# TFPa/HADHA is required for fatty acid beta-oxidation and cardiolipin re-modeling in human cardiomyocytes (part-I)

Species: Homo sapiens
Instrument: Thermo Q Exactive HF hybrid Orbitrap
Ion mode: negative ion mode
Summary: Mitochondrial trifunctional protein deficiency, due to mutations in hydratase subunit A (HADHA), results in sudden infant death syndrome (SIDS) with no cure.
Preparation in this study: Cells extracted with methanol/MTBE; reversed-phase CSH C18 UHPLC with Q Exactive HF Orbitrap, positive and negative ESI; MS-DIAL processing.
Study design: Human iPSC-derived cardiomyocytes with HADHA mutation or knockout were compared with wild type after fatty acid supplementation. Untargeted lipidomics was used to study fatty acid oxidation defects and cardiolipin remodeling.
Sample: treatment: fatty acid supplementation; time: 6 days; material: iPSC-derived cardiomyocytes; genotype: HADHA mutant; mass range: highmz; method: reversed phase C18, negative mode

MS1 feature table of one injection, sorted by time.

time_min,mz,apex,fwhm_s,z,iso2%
4.02,1826.0155,2.3e4,7,1,-
4.02,1680.0609,8.4e4,5,1,-
4.02,1594.0577,5.4e4,2,1,-
4.02,1690.0204,4.2e4,3,-,-
4.02,1870.0120,2.6e4,4,-,-
4.02,1891.0222,2.2e4,4,-,-
4.02,1642.0404,1.7e4,5,-,-
4.02,1829.0162,1.7e4,3,-,-
4.02,1579.9992,1.7e4,3,-,-
4.02,1570.0595,7.6e4,2,1,52
4.02,1851.0199,6.3e4,4,1,27
4.02,1823.0450,3.8e4,3,-,-
4.02,1858.0435,3.8e4,3,1,72
4.02,1767.7843,3.6e4,2,1,-
4.02,1209.7266,3.5e4,2,1,25
4.02,1756.0978,2.9e4,2,1,37
4.02,1810.0528,2.9e4,3,1,-
4.02,1223.7444,2.7e4,2,1,36
4.02,1910.0011,2.6e4,4,-,-
4.02,1912.0101,1.9e4,4,1,-
4.02,1767.8425,1.7e4,2,2,-
4.03,1644.0658,1.2e5,2,1,61
4.03,1877.0427,2.8e4,4,1,-
4.03,1930.0177,2.6e4,4,1,-
4.03,1544.0386,1.9e4,2,1,-
4.03,1769.4532,1.9e4,1,1,31
4.03,1582.0524,1.6e4,3,1,-
4.03,1884.0214,1.6e4,2,1,93
4.03,1812.0396,8.7e4,3,1,62
4.03,1728.0568,8.3e4,3,1,86
4.03,1604.0261,6.9e4,2,-,-
4.03,1866.0435,6.9e4,3,1,67
4.03,1606.0380,6.0e4,2,1,60
4.03,1732.0894,5.8e4,3,1,59
4.03,1695.0604,5.2e4,6,-,-
4.03,1806.0281,5.0e4,3,1,80
4.03,1954.0658,4.5e4,3,-,-
4.03,1769.3662,3.9e4,2,1,-
4.03,1769.3096,3.3e4,2,-,-
4.03,1768.3021,2.9e4,2,2,-
4.03,1948.0437,2.6e4,3,1,69
4.03,1956.0680,2.6e4,3,-,-
4.03,1892.0297,2.0e4,3,-,-
4.03,1940.0521,1.9e4,2,1,66
4.03,1754.0640,1.7e4,3,1,-
4.03,1234.7393,1.7e4,2,1,52
4.03,1881.0148,1.7e4,3,-,-
4.03,1970.0293,1.7e4,4,-,-
4.03,1839.0250,1.6e4,3,-,-
4.03,1888.0257,4.6e4,3,1,82
4.03,1894.0405,3.5e4,4,1,-
4.03,1911.0095,2.2e4,4,-,-
4.03,1853.0237,1.7e4,4,1,-
4.04,1661.0800,2.1e4,3,1,110
4.04,1605.0311,7.3e4,2,-,-
4.04,1876.0430,5.6e4,3,-,-
4.04,1955.0686,4.4e4,3,-,-
4.04,1498.9557,4.1e4,2,1,31
4.04,1518.0270,3.1e4,2,1,58
4.04,1971.0287,2.0e4,3,-,-
4.04,1780.0502,1.7e4,2,1,73
4.04,1775.0890,1.5e4,2,1,-
4.05,1694.0545,9.6e4,6,-,-
4.05,1850.0172,8.5e4,4,-,-
4.05,1816.0723,7.9e4,2,1,56
4.05,1643.0438,4.2e4,4,-,-
4.05,1640.0832,4.1e4,2,1,65
4.05,1786.0632,3.8e4,2,1,78
4.05,1617.0260,3.4e4,3,1,-
4.05,1763.0225,2.8e4,7,-,-
4.05,1871.0138,2.7e4,4,-,-
4.05,1957.0515,2.6e4,3,-,-
4.05,1896.0466,2.5e4,3,-,-
4.05,1932.0146,2.4e4,4,1,102
4.05,1696.0694,2.4e4,4,1,-
4.05,1476.9749,2.1e4,2,1,57
4.05,1726.0411,2.1e4,4,1,-
4.05,1898.0555,2.1e4,3,-,-
4.05,1479.9860,2.0e4,8,1,-
4.05,1711.1032,2.0e4,2,-,-
4.05,1893.0431,1.7e4,1,-,-
4.05,1834.0290,1.7e4,5,-,-
4.05,1904.0446,1.5e4,3,1,-
4.06,1666.0269,2.0e4,2,-,-
4.06,1746.0843,6.4e4,2,1,-
4.06,1737.0177,2.1e4,3,-,-
4.06,1472.0740,1.7e4,2,1,48
4.07,1767.0630,8.5e4,2,-,-
4.07,1534.0736,2.2e4,2,1,48
4.07,1660.0858,2.2e4,2,-,-
4.07,1665.0192,2.1e4,2,-,-
4.10,1277.7369,1.6e4,3,-,-
4.13,1243.7585,2.8e4,3,1,-
4.15,1682.0751,3.8e4,2,1,80
4.15,1584.0780,3.1e4,2,1,43
4.15,1655.0466,3.0e4,3,-,-
4.15,1644.0766,2.2e4,3,-,-
4.15,1627.0054,1.5e4,3,-,-
4.15,1633.0629,4.4e4,2,-,-
4.15,1619.0587,2.8e4,2,-,-
